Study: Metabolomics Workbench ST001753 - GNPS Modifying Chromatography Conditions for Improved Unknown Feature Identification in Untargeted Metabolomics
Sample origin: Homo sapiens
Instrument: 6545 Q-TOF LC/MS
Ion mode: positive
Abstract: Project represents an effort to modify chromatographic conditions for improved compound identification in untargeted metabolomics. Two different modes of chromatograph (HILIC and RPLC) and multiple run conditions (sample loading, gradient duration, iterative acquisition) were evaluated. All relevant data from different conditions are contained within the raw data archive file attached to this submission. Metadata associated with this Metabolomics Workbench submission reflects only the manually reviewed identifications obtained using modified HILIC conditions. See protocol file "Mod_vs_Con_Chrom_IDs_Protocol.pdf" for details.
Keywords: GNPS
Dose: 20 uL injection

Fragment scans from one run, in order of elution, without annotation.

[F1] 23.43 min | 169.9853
**HIGH [over 50%]** 44.050, 84.082
**MID [10 to 50%]** 70.063
**LOW [up to 10%]** 84.099

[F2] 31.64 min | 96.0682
**HIGH [over 50%]** 81.045
**MID [10 to 50%]** 54.034, 68.049
**LOW [up to 10%]** 42.034, 96.068

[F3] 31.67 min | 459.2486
**HIGH [over 50%]** 45.045
**MID [10 to 50%]** 119.083, 120.089, 415.217, 459.255
**LOW [up to 10%]** 46.048, 97.097, 119.068, 194.162, 281.140, 289.213, 305.243, 368.992, 398.249, 441.807

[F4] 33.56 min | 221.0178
**HIGH [over 50%]** 221.017
**MID [10 to 50%]** 135.042, 162.126
**LOW [up to 10%]** 135.093

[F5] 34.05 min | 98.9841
**HIGH [over 50%]** 80.974
**MID [10 to 50%]** 62.963, 98.985

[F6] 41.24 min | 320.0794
**HIGH [over 50%]** 216.032
**MID [10 to 50%]** 244.025, 262.037
**LOW [up to 10%]** 72.080, 84.044, 101.060, 125.023, 129.064, 135.115, 142.032, 146.027, 154.028, 156.991, 170.025, 175.069, 217.036, 245.027

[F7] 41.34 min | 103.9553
**HIGH [over 50%]** 56.050, 72.081
**MID [10 to 50%]** 46.036

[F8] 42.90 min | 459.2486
**HIGH [over 50%]** 45.045
**MID [10 to 50%]** 119.087, 361.019
**LOW [up to 10%]** 89.059, 91.056, 136.084, 150.048, 181.090, 185.094, 215.132, 247.144, 281.132, 297.133, 369.224, 441.804

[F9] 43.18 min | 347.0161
**HIGH [over 50%]** 113.108, 187.052, 303.024
**MID [10 to 50%]** 112.097, 141.009, 153.005, 169.042, 195.016, 197.034, 199.016, 215.046, 259.036, 285.015, 347.015
**LOW [up to 10%]** 99.984, 128.013, 133.084, 136.064, 138.996, 140.014, 155.023, 159.999, 171.056, 182.982, 200.013, 213.032, 241.023, 257.021, 285.050, 302.014, 315.102, 329.089

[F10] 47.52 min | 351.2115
**HIGH [over 50%]** 274.128
**MID [10 to 50%]** 84.078, 144.137, 228.116, 246.133, 256.112, 292.136, 351.211
**LOW [up to 10%]** 81.033, 109.102, 111.079, 130.085, 156.109, 171.062, 172.094, 198.109, 230.134, 236.170, 245.019, 317.280

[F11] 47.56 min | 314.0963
**HIGH [over 50%]** 314.095
**MID [10 to 50%]** 164.876, 256.089
**LOW [up to 10%]** 51.939, 158.090, 177.075, 182.041, 183.046, 183.091, 185.088, 207.073, 210.103, 215.086, 224.023, 225.080, 239.054, 279.228

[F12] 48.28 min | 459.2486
**HIGH [over 50%]** 45.045
**MID [10 to 50%]** 119.085, 459.254
**LOW [up to 10%]** 120.088, 133.084, 195.098, 251.084, 282.137, 295.108, 347.170, 362.081, 367.793, 412.932, 440.358, 441.801

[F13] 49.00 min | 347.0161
**HIGH [over 50%]** 113.106, 187.052
**MID [10 to 50%]** 58.064, 70.064, 139.075, 141.010, 153.011, 195.022, 197.037, 200.018, 213.033, 215.046, 241.029, 255.157, 259.032, 285.019, 303.024
**LOW [up to 10%]** 71.071, 111.042, 129.114, 142.999, 156.981, 169.042, 171.057, 181.004, 182.980, 187.012, 195.145, 201.028, 244.003, 257.021, 258.029, 269.131, 301.191, 303.229, 347.016

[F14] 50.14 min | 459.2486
**HIGH [over 50%]** 45.045
**MID [10 to 50%]** 89.057, 119.087, 414.955
**LOW [up to 10%]** 74.059, 120.087, 156.099, 214.139, 414.021

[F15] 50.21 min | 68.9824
**HIGH [over 50%]** 42.034
**MID [10 to 50%]** 40.988
**LOW [up to 10%]** 43.084

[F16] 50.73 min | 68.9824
**HIGH [over 50%]** 41.039
**MID [10 to 50%]** 42.033
**LOW [up to 10%]** 41.063

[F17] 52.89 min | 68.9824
**HIGH [over 50%]** 40.988, 42.034

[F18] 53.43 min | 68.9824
**HIGH [over 50%]** 42.034
**MID [10 to 50%]** 41.038

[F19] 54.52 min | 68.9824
**HIGH [over 50%]** 42.035
**LOW [up to 10%]** 40.985, 42.067, 42.144, 42.592

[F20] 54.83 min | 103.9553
**HIGH [over 50%]** 45.058, 72.078, 77.012
**MID [10 to 50%]** 59.072

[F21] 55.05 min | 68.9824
**HIGH [over 50%]** 41.039
**MID [10 to 50%]** 42.035, 68.981
**LOW [up to 10%]** 41.062

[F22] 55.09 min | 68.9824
**HIGH [over 50%]** 41.039, 42.034

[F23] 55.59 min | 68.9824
**HIGH [over 50%]** 42.034

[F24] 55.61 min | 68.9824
**HIGH [over 50%]** 41.039
**MID [10 to 50%]** 41.051

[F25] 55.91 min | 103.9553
**HIGH [over 50%]** 72.081
**MID [10 to 50%]** 56.049, 58.066
**LOW [up to 10%]** 72.107

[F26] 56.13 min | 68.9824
**HIGH [over 50%]** 40.986, 42.035
**MID [10 to 50%]** 42.329

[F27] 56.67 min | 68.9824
**HIGH [over 50%]** 41.039, 42.033
**LOW [up to 10%]** 64.783

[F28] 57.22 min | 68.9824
**HIGH [over 50%]** 40.987
**MID [10 to 50%]** 41.038, 42.033

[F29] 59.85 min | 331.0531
**HIGH [over 50%]** 57.071, 147.114

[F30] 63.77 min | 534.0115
**HIGH [over 50%]** 534.011
**MID [10 to 50%]** 452.943
**LOW [up to 10%]** 131.895, 379.790, 387.961, 388.464, 424.472, 430.496, 431.477, 438.479, 452.905, 467.011, 467.494, 467.993, 481.502, 489.004, 505.003

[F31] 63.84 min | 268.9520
**HIGH [over 50%]** 84.960, 181.064, 203.973, 207.044
**MID [10 to 50%]** 81.997, 109.990, 123.022, 124.007, 126.022, 136.006, 137.039, 138.023, 139.968, 160.972, 165.032, 179.049, 186.921, 225.053, 251.034
**LOW [up to 10%]** 56.965, 107.975, 108.010, 109.005, 111.012, 137.000, 139.999, 144.962, 151.054, 152.039, 158.926, 163.052, 181.029, 181.976, 182.013, 195.941, 197.024

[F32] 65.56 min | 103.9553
**HIGH [over 50%]** 72.081
**MID [10 to 50%]** 60.081

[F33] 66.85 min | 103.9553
**HIGH [over 50%]** 58.066, 87.105
**MID [10 to 50%]** 72.080
**LOW [up to 10%]** 58.475

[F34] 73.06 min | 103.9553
**HIGH [over 50%]** 51.010, 58.067, 72.081
**MID [10 to 50%]** 44.048, 60.079, 81.100

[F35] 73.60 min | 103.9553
**HIGH [over 50%]** 60.081
**MID [10 to 50%]** 72.078
**LOW [up to 10%]** 77.012

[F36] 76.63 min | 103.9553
**HIGH [over 50%]** 45.035, 60.081
**MID [10 to 50%]** 72.082

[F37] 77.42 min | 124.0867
**HIGH [over 50%]** 42.035, 124.085
**MID [10 to 50%]** 69.046
**LOW [up to 10%]** 83.060, 107.057

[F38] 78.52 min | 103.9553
**HIGH [over 50%]** 60.081, 72.079, 77.040
**MID [10 to 50%]** 77.013

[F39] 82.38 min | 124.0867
**HIGH [over 50%]** 42.034, 124.085
**MID [10 to 50%]** 83.062

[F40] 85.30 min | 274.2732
**HIGH [over 50%]** 274.271
**MID [10 to 50%]** 83.085, 88.075, 256.262
**LOW [up to 10%]** 42.033, 70.063, 88.112, 106.064, 106.084, 201.102, 257.101, 257.273
